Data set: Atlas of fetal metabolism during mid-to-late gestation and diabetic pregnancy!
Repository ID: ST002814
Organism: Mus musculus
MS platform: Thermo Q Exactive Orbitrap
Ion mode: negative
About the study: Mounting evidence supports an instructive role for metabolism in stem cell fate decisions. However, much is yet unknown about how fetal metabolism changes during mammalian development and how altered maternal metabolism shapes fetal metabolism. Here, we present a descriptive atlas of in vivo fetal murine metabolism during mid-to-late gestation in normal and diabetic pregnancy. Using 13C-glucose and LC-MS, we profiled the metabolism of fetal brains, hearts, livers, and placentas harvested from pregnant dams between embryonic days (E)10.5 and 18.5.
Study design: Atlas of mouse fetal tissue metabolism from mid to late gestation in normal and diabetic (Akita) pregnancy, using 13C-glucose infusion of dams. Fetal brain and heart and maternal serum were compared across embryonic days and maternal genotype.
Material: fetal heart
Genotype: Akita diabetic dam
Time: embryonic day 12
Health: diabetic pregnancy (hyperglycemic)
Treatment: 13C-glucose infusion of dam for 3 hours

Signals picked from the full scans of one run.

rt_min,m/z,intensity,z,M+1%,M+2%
0.38,167.0524,2.8e4,-,-,-
0.66,166.0774,3.9e4,-,-,-
0.78,166.0309,3.7e4,-,-,-
0.78,183.0306,2.6e4,-,-,-
0.83,167.0524,2.6e4,-,-,-
0.83,182.9970,2.5e4,-,-,-
0.89,182.9831,1.5e4,-,-,-
0.89,106.0396,1.3e4,-,-,-
0.94,184.9368,1.9e4,-,-,-
1.00,184.9310,2.8e4,-,-,-
1.00,182.9269,1.4e4,-,-,-
1.00,94.9916,1.4e4,-,-,-
1.06,184.9513,2.4e4,-,-,-
1.06,343.0626,1.8e4,-,-,-
1.17,182.9869,6.8e4,-,-,-
1.53,241.0544,2.8e5,-,-,-
1.53,309.2787,2.7e5,-,-,-
1.53,250.1449,2.1e5,-,-,-
1.57,278.1959,2.5e5,-,-,-
1.71,309.2984,2.5e5,-,-,-
1.71,166.0392,2.3e5,-,-,-
1.71,763.5586,1.7e5,-,-,-
1.76,197.1172,2.7e5,-,-,-
1.76,283.2894,2.5e5,-,-,-
1.80,239.1394,1.7e5,-,-,-
1.80,285.1331,1.5e5,-,-,-
1.80,747.5158,1.2e5,-,-,-
1.85,395.2732,2.1e5,-,-,-
1.85,139.0750,1.8e5,-,-,-
1.85,284.3215,1.8e5,-,-,-
1.85,156.1016,1.6e5,-,-,-
1.85,884.5324,1.6e5,-,-,-
1.85,764.5202,1.2e5,-,-,-
1.85,182.9891,1.0e5,-,-,-
1.90,243.1227,2.2e5,-,-,-
1.90,225.1121,1.9e5,-,-,-
1.90,195.0287,1.9e5,-,-,-
1.90,136.0389,1.7e5,-,-,-
1.90,795.5568,1.6e5,-,-,-
1.90,229.1074,1.5e5,-,-,-
